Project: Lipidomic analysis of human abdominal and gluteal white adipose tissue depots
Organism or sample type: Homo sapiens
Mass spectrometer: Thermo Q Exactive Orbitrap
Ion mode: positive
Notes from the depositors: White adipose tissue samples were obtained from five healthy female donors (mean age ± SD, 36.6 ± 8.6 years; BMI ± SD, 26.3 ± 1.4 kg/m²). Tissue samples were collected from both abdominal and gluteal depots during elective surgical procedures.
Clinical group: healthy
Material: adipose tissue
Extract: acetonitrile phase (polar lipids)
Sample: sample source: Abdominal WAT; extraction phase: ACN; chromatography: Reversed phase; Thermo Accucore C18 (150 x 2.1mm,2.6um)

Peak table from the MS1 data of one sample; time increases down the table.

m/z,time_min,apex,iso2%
805.5560,8.98,1.1e5,-
702.8648,9.02,8.9e4,-
479.2627,9.02,6.4e4,-
308.2801,9.02,6.1e4,-
289.2743,9.02,5.3e4,-
521.8504,9.02,5.2e4,-
408.9199,9.02,5.0e4,-
265.2167,9.07,6.4e4,-
385.1547,9.07,5.6e4,-
692.5241,9.11,4.0e5,-
711.5424,9.11,2.8e5,-
562.8185,9.11,5.9e4,-
558.8581,9.11,5.1e4,-
878.8179,9.11,4.9e4,-
836.7343,9.11,4.5e4,-
556.8612,9.16,1.5e5,-
794.5703,9.16,1.1e5,-
336.1292,9.16,9.9e4,-
417.3466,9.16,8.0e4,-
624.8486,9.20,1.2e5,-
759.5622,9.20,1.2e5,-
369.8885,9.20,1.0e5,-
270.9781,9.20,1.0e5,-
302.2330,9.20,6.2e4,-
256.9625,9.20,5.9e4,-
719.8558,9.20,5.5e4,-
858.5269,9.24,2.2e5,-
738.5089,9.24,1.9e5,-
651.8676,9.24,7.7e4,-
640.8356,9.24,5.6e4,-
349.0608,9.24,5.1e4,-
287.2222,9.24,4.4e4,-
715.5764,9.29,1.5e5,-
704.0109,9.29,5.2e4,-
497.4251,9.29,4.5e4,-
719.5714,9.33,1.6e5,-
854.5704,9.33,1.2e5,-
261.0928,9.33,5.9e4,-
999.5172,9.38,4.9e5,-
778.5369,9.38,4.6e5,-
